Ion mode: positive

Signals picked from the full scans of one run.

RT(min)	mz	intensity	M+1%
16.79	649.471	1.9e1	-
16.80	644.593	4.6e1	-
16.80	670.617	3.7e1	-
16.80	704.698	3.3e1	-
16.80	732.693	3.3e1	-
16.80	510.484	3.2e1	-
16.80	112.083	2.0e1	-
16.80	517.448	1.7e1	-
16.81	674.632	5.2e1	-
16.81	616.560	5.1e1	-
16.81	591.558	5.1e1	-
16.81	568.566	5.0e1	-
16.81	554.551	4.6e1	-
16.81	610.186	4.3e1	-
16.81	642.581	4.3e1	-
16.81	553.545	3.4e1	-
16.81	764.526	2.4e1	-
16.81	927.231	1.0e1	-
16.82	660.634	4.6e1	-
16.82	574.530	4.4e1	-
16.82	602.559	4.1e1	-
16.82	525.501	2.8e1	-
16.82	750.513	2.4e1	73
16.83	605.568	4.4e1	-
16.83	657.581	4.0e1	-
16.83	721.610	3.6e1	-
16.83	571.483	2.5e1	-
16.83	499.400	1.7e1	-
16.83	661.476	1.5e1	-
16.84	619.592	5.1e1	-
16.84	338.340	4.8e1	-
16.84	661.606	3.6e1	-
16.84	385.288	3.3e1	-
16.84	703.664	3.0e1	-
16.84	740.687	2.4e1	-
16.84	480.440	2.0e1	-
16.84	129.992	1.5e1	-
16.84	820.682	1.2e1	-
16.84	335.280	1.1e1	-
16.84	678.670	5.4e1	-
16.84	663.456	4.0e1	-
16.84	641.558	2.9e1	-
16.84	443.327	2.5e1	-
16.84	763.497	1.9e1	-
16.84	102.086	1.8e1	-
16.85	683.631	2.4e1	-
16.85	513.510	1.4e1	-
16.86	633.597	4.7e1	-
16.86	510.495	3.4e1	-
16.86	575.512	3.4e1	-
16.86	102.126	3.2e1	-
16.86	445.313	3.1e1	-
16.86	712.651	2.5e1	-
16.86	839.593	1.3e1	-
16.86	505.448	1.2e1	-
16.87	554.562	4.6e1	-
16.87	579.543	4.3e1	-
16.87	338.336	3.9e1	-
16.87	728.683	3.4e1	-
16.88	536.500	4.0e1	-
16.88	512.522	2.4e1	-
16.88	441.349	1.6e1	-
16.89	589.527	4.0e1	-
16.89	716.702	3.2e1	-
16.89	392.295	3.1e1	-
16.89	597.591	3.0e1	-
16.89	542.562	2.1e1	-
16.90	630.588	5.1e1	-
16.90	548.505	5.0e1	-
16.90	602.544	4.7e1	-
16.90	560.506	3.4e1	-
16.90	527.418	1.8e1	-
16.90	495.443	1.8e1	-
16.90	595.592	5.2e1	-
16.90	112.090	2.0e1	-
16.92	511.475	2.0e1	-
16.92	250.179	1.8e1	-
16.92	733.569	1.7e1	-
16.92	541.112	1.7e1	-
16.92	484.484	1.7e1	-
16.93	588.537	5.0e1	-
16.93	670.602	3.8e1	-
16.93	553.531	3.4e1	-
16.93	102.128	2.7e1	-
16.93	698.644	2.7e1	-
16.93	532.470	2.4e1	-
16.94	661.621	5.2e1	-
16.94	690.656	4.4e1	-
16.94	628.557	3.9e1	-
16.94	526.522	3.7e1	-
16.94	415.279	2.6e1	-
16.94	533.478	2.2e1	-
16.94	102.090	1.7e1	-
16.94	713.657	1.5e1	-
16.94	304.965	1.1e1	-
16.95	591.550	5.0e1	-
16.95	663.650	4.6e1	-
16.95	536.511	4.4e1	-
16.95	724.679	2.9e1	-
16.95	763.527	2.6e1	-
16.95	672.622	3.9e1	-
16.95	217.105	2.6e1	-
16.95	717.549	1.9e1	-
16.95	440.373	1.6e1	-
16.95	782.721	1.3e1	-
16.95	364.332	1.2e1	-
16.96	603.545	5.3e1	-
16.96	629.566	4.6e1	-
16.96	393.296	4.5e1	-
16.96	520.480	3.2e1	-
16.96	585.502	2.6e1	-
16.96	575.406	2.1e1	-
16.96	111.017	1.2e1	-
16.97	750.534	3.7e1	-
16.97	600.536	3.6e1	-
16.97	523.485	3.4e1	-
16.97	710.672	3.2e1	-
16.97	698.638	2.9e1	-
16.98	601.528	5.2e1	-
16.98	708.686	4.8e1	-
16.98	357.257	4.6e1	-
16.98	561.500	3.5e1	-
16.98	765.500	3.3e1	-
16.98	726.680	2.2e1	-
16.98	746.619	2.1e1	-
16.98	493.444	1.7e1	-
16.99	663.643	4.6e1	-
16.99	528.532	2.3e1	-
16.99	436.342	1.9e1	-
16.99	341.267	1.8e1	-
17.00	683.616	2.9e1	-
17.00	673.633	2.4e1	-
17.00	513.514	1.5e1	-
17.01	718.694	3.7e1	-
17.01	558.496	3.0e1	-
17.01	547.481	2.5e1	-
17.01	507.451	2.4e1	-
17.01	494.461	2.1e1	-
17.01	567.550	4.7e1	-
17.01	706.683	4.1e1	-
17.01	534.495	4.0e1	-
17.01	615.542	3.8e1	-
17.01	541.439	1.6e1	-
17.02	617.561	4.8e1	-
17.02	702.666	4.2e1	-
17.02	443.341	3.5e1	-
17.02	691.689	2.4e1	-
17.02	521.480	2.4e1	-
17.03	548.515	5.3e1	-
17.03	643.585	4.9e1	-
17.03	536.501	4.7e1	-
17.03	570.468	4.2e1	-
17.03	693.599	2.2e1	-
17.03	105.959	1.2e1	-
17.04	680.705	3.6e1	-
17.04	112.085	2.3e1	-
17.04	105.953	1.3e1	-
17.05	637.621	4.7e1	-
17.05	698.638	4.5e1	-
17.05	303.304	3.6e1	-
17.05	587.521	3.4e1	-
17.05	571.475	2.9e1	-
17.05	424.365	2.5e1	-
17.05	691.519	2.4e1	-
17.06	656.605	4.8e1	-
17.06	589.537	4.4e1	-
17.06	445.314	3.7e1	-
17.06	443.331	3.6e1	-
17.06	557.471	3.1e1	-
17.06	631.586	4.6e1	-
17.06	541.536	2.2e1	-
17.06	744.741	2.0e1	-
17.06	265.959	1.7e1	-
17.07	391.278	3.9e1	-
17.07	697.633	3.8e1	-
17.07	524.514	3.7e1	-
17.07	103.955	2.2e1	-
17.07	572.429	1.9e1	-
17.08	563.530	5.2e1	-
17.08	510.491	4.5e1	-
17.08	512.501	3.9e1	-
17.08	693.710	2.1e1	-
17.08	129.991	1.8e1	-
17.08	411.349	1.3e1	-
17.09	549.511	4.7e1	-
17.09	600.530	4.2e1	-
17.09	508.471	3.8e1	-
17.09	357.266	3.7e1	-
17.09	393.301	2.2e1	-
17.09	457.335	1.5e1	-
17.10	399.312	3.6e1	-
17.10	545.458	3.3e1	-
17.10	509.477	3.1e1	-
17.10	313.239	2.8e1	-
17.10	584.598	2.8e1	-
17.10	484.480	2.0e1	-
17.11	535.478	5.1e1	-
17.11	537.512	4.4e1	-
17.11	709.663	3.4e1	-
17.11	738.682	2.4e1	-
17.11	729.688	2.2e1	-
17.11	371.274	2.0e1	-
17.11	503.419	1.8e1	-
17.12	706.676	5.0e1	-
17.12	668.603	4.0e1	-
17.12	477.413	2.2e1	-
17.12	671.607	5.1e1	-
17.12	563.513	4.7e1	-
17.12	746.688	4.4e1	-
17.12	718.691	4.2e1	-
17.12	391.286	4.0e1	-
17.12	708.505	4.0e1	-
17.12	250.173	1.8e1	-
17.13	567.551	5.4e1	-
17.13	522.490	5.1e1	-
17.13	684.626	5.0e1	-
17.13	487.363	3.8e1	-
17.13	555.564	3.2e1	-
17.13	506.466	2.7e1	-
17.13	217.102	2.6e1	-
17.13	639.652	2.4e1	-
17.13	772.708	1.9e1	-
17.13	486.498	1.5e1	-
17.14	520.484	3.2e1	-
17.14	528.406	2.5e1	-
17.14	408.360	2.2e1	-
17.14	555.443	1.9e1	-
17.15	645.595	5.4e1	-
17.15	535.487	4.4e1	-
17.15	559.481	3.8e1	-
17.15	102.127	3.3e1	-
17.15	518.458	2.8e1	-
17.15	511.489	2.6e1	-
17.15	754.657	2.2e1	-
17.16	581.557	5.4e1	-
17.16	551.514	5.4e1	-
17.16	716.692	4.1e1	-
17.16	519.454	2.8e1	-
17.16	530.465	2.4e1	-
17.16	787.639	1.1e1	-
17.17	561.497	4.9e1	-
17.17	726.656	2.8e1	-
17.17	452.406	2.6e1	-
17.17	758.696	2.3e1	-
17.17	103.955	2.2e1	-
17.17	173.080	1.3e1	-
17.17	673.624	5.3e1	-
17.17	575.519	4.6e1	-
17.17	573.492	4.4e1	-
17.17	703.664	3.1e1	-
17.17	528.547	2.5e1	-
17.18	546.491	4.3e1	-
17.18	512.513	4.3e1	-
17.18	714.664	4.2e1	-
17.18	571.468	3.7e1	-
17.18	525.513	2.9e1	-
17.18	226.953	1.8e1	-
17.19	577.536	5.4e1	-
17.19	614.546	5.0e1	-
17.19	643.577	4.9e1	-
17.19	670.612	4.9e1	-
17.19	401.286	4.3e1	-
17.19	539.524	4.1e1	-
17.20	551.524	4.9e1	-
17.20	553.539	4.7e1	-
17.20	535.494	4.2e1	-
17.20	399.305	3.8e1	-
17.20	732.705	3.8e1	-
17.20	537.512	3.6e1	-
17.20	528.416	2.6e1	-
17.20	542.432	1.9e1	-
17.20	577.383	1.7e1	-
17.21	586.517	5.2e1	-
17.21	587.516	4.6e1	-
17.21	641.569	4.3e1	-
17.21	429.308	3.8e1	-
17.21	273.168	2.9e1	-
17.21	757.651	2.1e1	-
17.22	526.516	4.8e1	-
17.22	419.312	4.5e1	-
17.22	569.458	2.4e1	-
17.22	556.459	2.3e1	-
17.23	534.485	4.9e1	-
17.23	561.507	4.6e1	-
17.23	521.477	3.9e1	-
17.23	410.346	2.2e1	-
17.23	450.375	2.2e1	-
17.23	723.746	2.1e1	-
17.23	601.540	4.9e1	-
17.23	685.618	3.3e1	-
17.23	217.105	2.8e1	-
17.23	380.343	2.5e1	-
17.24	575.533	5.0e1	-
17.24	146.983	4.7e1	-
17.24	441.291	4.3e1	-
17.24	560.515	4.1e1	-
17.24	520.478	3.9e1	-
17.24	573.505	3.9e1	-
17.24	217.099	3.8e1	-
17.24	518.471	3.3e1	-
17.25	642.584	5.1e1	-
17.25	574.520	4.3e1	-
17.25	728.665	3.4e1	-
17.25	719.541	2.7e1	-
17.25	505.432	2.0e1	-
17.25	103.953	1.7e1	-
17.25	544.460	1.7e1	-
17.26	570.467	4.0e1	-
17.26	510.491	3.8e1	-
17.26	421.330	3.2e1	-
17.26	583.595	3.2e1	-
17.26	726.668	3.0e1	-
17.26	848.655	1.8e1	-
17.26	735.501	1.4e1	-
17.27	394.342	2.4e1	-
17.28	547.489	3.1e1	-
17.28	509.470	3.0e1	-
17.28	656.590	4.9e1	-
17.28	571.479	3.4e1	-
17.28	555.560	2.8e1	-
17.28	503.428	2.2e1	-
17.28	491.422	1.8e1	-
17.28	261.130	1.8e1	-
17.29	724.683	3.4e1	-
17.29	746.753	3.1e1	-
17.29	112.087	2.9e1	-
17.29	507.448	2.4e1	-
17.29	782.695	1.4e1	-
17.30	844.628	4.1e1	-
17.30	399.307	4.1e1	-
17.30	413.269	3.7e1	-
17.30	401.291	3.3e1	-
17.30	625.533	2.6e1	-
17.30	707.472	2.4e1	-
17.30	494.465	2.2e1	-
17.30	366.322	1.6e1	-
17.30	502.414	1.2e1	-
17.31	744.523	5.3e1	-
17.31	706.505	3.5e1	-
17.31	482.476	1.4e1	-
17.32	617.572	5.1e1	-
17.32	716.668	4.6e1	-
17.32	744.706	3.7e1	-
17.32	775.587	3.1e1	-
17.32	558.484	3.0e1	-
17.32	584.498	2.7e1	-
17.32	557.458	2.6e1	-
17.32	265.962	2.3e1	-
17.33	642.586	4.4e1	-
17.33	774.548	2.8e1	-
17.33	415.304	2.0e1	-
17.34	611.600	4.7e1	-
17.34	691.669	3.9e1	-
17.34	102.090	2.7e1	-
17.34	534.496	3.9e1	-
17.34	612.525	3.6e1	-
17.34	146.980	3.4e1	-
17.34	761.556	1.9e1	-
17.34	124.085	1.2e1	-
17.35	678.666	5.4e1	-
17.35	657.593	4.8e1	-
17.35	700.664	4.1e1	-
17.35	559.488	3.7e1	-
17.35	385.292	3.1e1	-
17.35	421.327	2.4e1	-
17.35	527.421	2.4e1	-
17.35	478.425	1.7e1	-
17.36	673.622	4.7e1	-
17.36	565.547	4.6e1	-
17.36	494.460	2.8e1	-
17.36	512.508	2.6e1	-
17.36	732.723	2.3e1	-
17.37	492.445	2.0e1	-
17.37	486.486	1.4e1	-
17.38	574.516	5.2e1	-
17.38	520.474	3.5e1	-
17.38	445.319	2.8e1	-
17.38	158.967	2.0e1	-
17.38	583.467	1.4e1	-
17.39	524.507	5.1e1	-
17.39	639.642	4.6e1	-
17.39	535.490	3.8e1	-
17.39	440.354	1.5e1	-
17.39	714.652	5.4e1	-
17.39	522.500	4.6e1	-
17.39	754.707	3.5e1	-
17.39	542.557	3.0e1	-
17.39	424.364	2.3e1	-
17.40	565.533	5.4e1	-
17.40	560.510	5.0e1	-
17.40	570.461	3.2e1	-
17.40	585.505	3.0e1	-
17.41	670.609	5.1e1	-
17.41	712.645	3.4e1	-
17.41	511.489	3.0e1	-
17.41	498.491	2.9e1	-
17.41	493.442	2.2e1	-
17.41	585.607	1.4e1	-
17.42	656.604	4.9e1	-
17.42	584.490	2.4e1	-
